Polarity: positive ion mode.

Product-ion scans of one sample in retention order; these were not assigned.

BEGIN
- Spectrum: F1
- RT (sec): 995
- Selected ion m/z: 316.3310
mass/charge;RelativeIntensity
316.329;100
106.091;70
88.079;68
70.067;28
298.316;17
102.097;8
85.107;6
299.324;5
102.089;4
86.066;3
END

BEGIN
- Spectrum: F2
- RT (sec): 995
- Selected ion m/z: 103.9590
mass/charge;RelativeIntensity
92.050;100
65.043;84
67.045;49
80.052;35
93.058;30
67.062;26
79.059;26
92.057;24
77.042;11
91.052;11
END

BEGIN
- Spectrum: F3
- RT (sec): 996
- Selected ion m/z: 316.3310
mass/charge;RelativeIntensity
88.081;100
106.091;81
316.329;79
70.069;29
298.319;21
107.097;10
298.348;8
102.097;6
85.104;5
213.108;5
118.071;4
256.273;4
188.156;4
255.304;4
END

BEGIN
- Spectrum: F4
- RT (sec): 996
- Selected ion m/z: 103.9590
mass/charge;RelativeIntensity
92.054;100
93.063;55
65.043;42
79.059;28
77.042;26
65.032;8
63.026;7
67.059;6
END

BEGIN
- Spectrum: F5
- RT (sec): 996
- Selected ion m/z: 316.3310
mass/charge;RelativeIntensity
106.092;100
88.079;90
316.330;80
298.318;57
70.067;38
102.093;25
299.322;12
89.084;11
253.739;10
254.291;10
213.118;8
237.114;8
109.108;6
107.091;5
279.161;5
END

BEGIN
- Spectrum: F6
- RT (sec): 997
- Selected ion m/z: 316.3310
mass/charge;RelativeIntensity
316.330;100
106.090;82
88.079;75
70.070;28
298.323;27
102.095;14
89.085;10
213.115;9
85.103;9
299.323;7
274.316;6
107.093;5
103.100;4
300.324;4
71.088;4
236.118;4
271.294;4
END

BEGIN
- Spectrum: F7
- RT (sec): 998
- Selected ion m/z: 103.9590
mass/charge;RelativeIntensity
93.061;100
65.043;91
92.052;88
77.042;41
66.049;20
79.058;16
66.035;8
81.073;8
END

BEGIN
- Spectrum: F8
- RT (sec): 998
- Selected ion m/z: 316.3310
mass/charge;RelativeIntensity
316.330;100
88.080;99
298.321;52
106.090;46
70.068;34
102.094;31
299.320;9
212.109;7
91.053;7
213.122;6
71.070;4
261.136;4
108.090;4
END

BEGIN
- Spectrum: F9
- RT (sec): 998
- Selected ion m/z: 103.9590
mass/charge;RelativeIntensity
92.053;100
93.061;37
65.045;20
67.055;15
78.037;10
79.062;9
77.044;9
END

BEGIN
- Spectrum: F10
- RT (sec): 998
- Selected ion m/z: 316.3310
mass/charge;RelativeIntensity
316.328;100
88.080;72
70.069;42
106.089;38
298.317;29
85.105;14
299.321;13
102.096;12
71.090;11
254.298;7
213.124;5
107.095;4
173.098;4
272.304;3
89.078;3
END

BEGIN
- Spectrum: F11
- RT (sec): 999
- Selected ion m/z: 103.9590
mass/charge;RelativeIntensity
92.053;100
65.043;53
93.061;49
67.056;21
77.043;16
80.053;11
79.057;9
94.068;7
78.037;4
91.045;4
END

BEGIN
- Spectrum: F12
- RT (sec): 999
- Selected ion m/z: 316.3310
mass/charge;RelativeIntensity
88.080;100
316.334;95
106.091;60
298.319;41
70.070;23
102.096;13
299.323;11
126.961;11
279.144;7
71.090;6
237.119;6
85.105;5
89.080;5
END

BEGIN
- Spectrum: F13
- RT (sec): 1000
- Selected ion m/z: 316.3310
mass/charge;RelativeIntensity
316.329;100
88.080;78
106.091;73
70.068;24
102.095;22
298.323;21
213.120;9
272.298;8
129.078;6
89.077;5
85.104;5
107.072;5
102.929;4
103.101;3
300.317;3
END

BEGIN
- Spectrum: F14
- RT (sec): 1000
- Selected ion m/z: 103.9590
mass/charge;RelativeIntensity
92.052;100
93.062;59
65.041;48
77.040;38
79.060;14
67.058;9
78.035;9
68.055;6
80.053;5
94.074;4
END

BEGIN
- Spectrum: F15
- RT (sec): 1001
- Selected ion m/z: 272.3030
mass/charge;RelativeIntensity
272.303;100
191.875;30
105.071;15
71.086;12
230.145;12
90.094;11
148.092;8
85.108;8
71.096;7
83.096;7
240.228;7
107.069;7
198.102;7
62.065;7
233.114;7
256.129;7
254.286;7
255.302;7
102.096;6
150.120;6
86.064;6
108.055;6
END

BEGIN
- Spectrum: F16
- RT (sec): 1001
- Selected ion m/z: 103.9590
mass/charge;RelativeIntensity
65.042;100
93.061;50
92.052;43
79.059;33
67.058;30
77.040;26
66.047;15
91.048;8
67.077;5
67.047;5
66.097;5
78.043;5
END

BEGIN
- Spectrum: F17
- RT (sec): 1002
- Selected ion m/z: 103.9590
mass/charge;RelativeIntensity
92.054;100
93.063;77
65.041;67
67.058;27
79.058;18
77.046;11
80.054;11
78.035;11
90.048;7
89.048;6
66.050;6
END

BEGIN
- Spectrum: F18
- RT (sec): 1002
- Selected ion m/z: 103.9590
mass/charge;RelativeIntensity
92.052;100
93.060;83
65.042;36
67.059;27
79.059;16
66.048;15
80.058;13
78.035;11
77.038;5
END

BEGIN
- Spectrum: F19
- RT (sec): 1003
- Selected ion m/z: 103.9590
mass/charge;RelativeIntensity
92.054;100
93.063;89
65.041;61
77.043;36
79.058;16
68.055;16
80.056;15
91.052;9
91.041;8
67.055;7
75.990;7
78.038;7
END

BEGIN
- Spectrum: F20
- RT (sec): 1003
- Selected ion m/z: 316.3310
mass/charge;RelativeIntensity
88.079;100
316.330;87
106.090;68
298.320;41
70.069;26
102.095;25
213.118;11
71.088;9
299.316;5
254.293;5
END

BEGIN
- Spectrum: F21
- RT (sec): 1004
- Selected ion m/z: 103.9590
mass/charge;RelativeIntensity
92.054;100
93.058;57
65.042;27
77.043;13
67.059;12
78.053;11
67.045;10
66.048;7
80.056;6
89.049;6
101.965;6
78.037;6
79.052;6
79.059;6
91.039;6
END

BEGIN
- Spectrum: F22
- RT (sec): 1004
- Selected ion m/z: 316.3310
mass/charge;RelativeIntensity
316.329;100
88.079;59
106.091;40
298.321;34
70.069;31
102.095;8
71.089;7
68.054;4
299.323;4
254.285;3
85.107;3
273.306;3
102.086;3
END

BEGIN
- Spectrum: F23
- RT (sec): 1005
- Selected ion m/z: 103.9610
mass/charge;RelativeIntensity
93.062;100
92.054;87
65.043;60
77.043;40
79.060;31
78.033;25
89.044;16
67.055;15
78.041;14
62.019;12
66.051;12
67.062;12
81.054;11
END

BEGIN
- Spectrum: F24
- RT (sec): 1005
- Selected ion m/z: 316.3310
mass/charge;RelativeIntensity
316.331;100
88.080;91
106.089;78
298.320;31
102.096;24
70.069;23
272.301;11
85.105;10
70.057;7
264.122;7
71.091;6
237.117;6
213.126;5
273.296;4
89.082;4
END

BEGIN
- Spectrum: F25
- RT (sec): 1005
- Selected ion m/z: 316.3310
mass/charge;RelativeIntensity
316.328;100
88.080;98
106.089;62
70.071;43
298.318;25
102.094;25
254.284;14
213.118;13
299.320;8
68.055;7
272.304;7
144.067;6
144.990;5
212.105;5
107.077;4
END

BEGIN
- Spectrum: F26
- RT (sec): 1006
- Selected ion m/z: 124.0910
mass/charge;RelativeIntensity
83.064;100
124.092;75
107.057;16
108.088;7
72.912;5
79.058;5
END

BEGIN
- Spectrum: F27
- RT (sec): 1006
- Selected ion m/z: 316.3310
mass/charge;RelativeIntensity
316.329;100
88.079;93
106.090;75
70.069;27
102.094;24
298.318;22
68.054;8
299.326;7
236.103;6
220.062;6
71.071;5
85.106;5
237.121;5
89.082;4
236.233;4
END

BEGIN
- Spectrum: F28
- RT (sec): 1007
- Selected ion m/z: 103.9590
mass/charge;RelativeIntensity
92.053;100
93.063;33
65.042;28
78.038;14
67.045;13
63.027;10
78.053;8
77.045;8
79.060;8
END

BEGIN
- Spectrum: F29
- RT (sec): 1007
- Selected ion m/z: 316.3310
mass/charge;RelativeIntensity
316.328;100
88.079;37
70.070;24
106.092;21
298.317;19
102.095;10
103.100;4
213.114;4
85.105;4
238.117;3
107.069;3
124.091;2
131.086;2
197.112;2
217.030;2
218.104;2
71.068;2
223.095;2
237.127;2
107.091;2
179.028;2
235.108;2
END

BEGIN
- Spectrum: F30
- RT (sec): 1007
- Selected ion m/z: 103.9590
mass/charge;RelativeIntensity
92.054;100
65.039;38
93.064;29
65.045;20
91.055;15
77.040;9
78.036;7
END

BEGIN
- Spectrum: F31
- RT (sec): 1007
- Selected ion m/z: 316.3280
mass/charge;RelativeIntensity
88.079;100
316.326;97
106.091;82
70.068;62
298.318;24
102.096;20
213.114;12
299.325;12
91.060;11
120.909;10
232.080;10
272.302;8
89.083;7
163.015;7
146.075;6
236.113;5
118.161;5
71.090;4
147.115;4
249.137;4
END

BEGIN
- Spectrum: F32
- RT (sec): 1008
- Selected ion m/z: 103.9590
mass/charge;RelativeIntensity
92.054;100
93.062;59
77.042;31
65.044;30
80.055;19
79.061;14
93.051;10
66.052;7
67.055;7
END

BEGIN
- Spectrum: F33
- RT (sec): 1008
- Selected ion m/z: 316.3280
mass/charge;RelativeIntensity
88.081;100
106.091;57
70.070;44
102.098;29
103.101;25
298.320;16
213.116;10
238.113;10
85.106;9
135.090;7
254.279;6
278.292;6
223.103;5
298.305;5
299.323;5
89.086;5
263.124;5
279.146;5
282.322;5
86.063;4
107.099;4
261.115;4
END

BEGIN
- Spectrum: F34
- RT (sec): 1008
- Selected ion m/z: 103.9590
mass/charge;RelativeIntensity
92.054;100
93.062;89
77.045;50
65.042;33
79.044;21
81.072;20
79.055;17
END

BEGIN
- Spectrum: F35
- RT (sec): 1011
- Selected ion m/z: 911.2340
mass/charge;RelativeIntensity
911.234;100
END

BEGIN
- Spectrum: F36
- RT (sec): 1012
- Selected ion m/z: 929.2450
mass/charge;RelativeIntensity
929.245;100
END

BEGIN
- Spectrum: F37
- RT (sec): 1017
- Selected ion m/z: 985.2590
mass/charge;RelativeIntensity
985.254;100
283.057;3
221.089;2
281.061;2
147.070;1
343.026;1
282.058;1
355.073;1
342.024;1
344.022;1
222.091;1
357.076;1
148.072;1
207.040;1
149.050;1
223.092;1
208.036;1
150.043;1
678.497;1
END

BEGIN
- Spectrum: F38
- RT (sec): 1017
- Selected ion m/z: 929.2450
mass/charge;RelativeIntensity
929.241;100
929.341;1
END

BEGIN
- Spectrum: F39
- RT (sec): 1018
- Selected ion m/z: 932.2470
mass/charge;RelativeIntensity
932.244;100
930.253;2
END

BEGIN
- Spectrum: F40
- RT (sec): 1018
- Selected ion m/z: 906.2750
mass/charge;RelativeIntensity
341.027;100
221.091;58
281.059;53
355.078;52
267.006;24
147.070;24
342.026;19
207.038;18
149.049;12
400.995;12
429.099;10
282.060;10
356.078;9
326.974;8
343.026;7
268.990;7
73.051;7
222.092;6
225.050;5
359.034;5
209.018;5
415.046;5
END

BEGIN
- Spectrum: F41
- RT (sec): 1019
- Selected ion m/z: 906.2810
mass/charge;RelativeIntensity
341.027;100
221.091;64
281.059;61
355.079;48
147.070;25
267.006;24
207.038;20
342.028;19
149.050;16
429.099;14
400.993;12
326.974;12
282.060;10
356.081;10
268.987;9
222.094;8
73.051;7
225.048;6
343.023;6
209.021;6
415.046;5
324.997;5
END

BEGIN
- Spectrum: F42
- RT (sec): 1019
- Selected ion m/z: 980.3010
mass/charge;RelativeIntensity
281.059;100
341.026;71
221.091;59
355.079;29
147.070;24
207.038;18
149.050;17
267.007;15
342.027;14
326.976;12
282.061;12
415.047;12
400.993;8
222.093;7
429.101;7
356.080;6
209.019;6
299.070;5
73.051;5
324.996;4
268.989;4
225.049;4
END

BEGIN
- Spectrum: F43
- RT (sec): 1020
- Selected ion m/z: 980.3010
mass/charge;RelativeIntensity
281.059;100
341.027;78
221.091;57
355.079;32
147.071;24
267.007;18
149.050;16
207.038;15
282.059;14
326.975;14
342.027;13
415.047;12
429.100;10
222.092;7
356.078;6
73.051;6
400.995;5
225.047;5
343.021;5
209.019;5
324.996;5
299.071;5
END
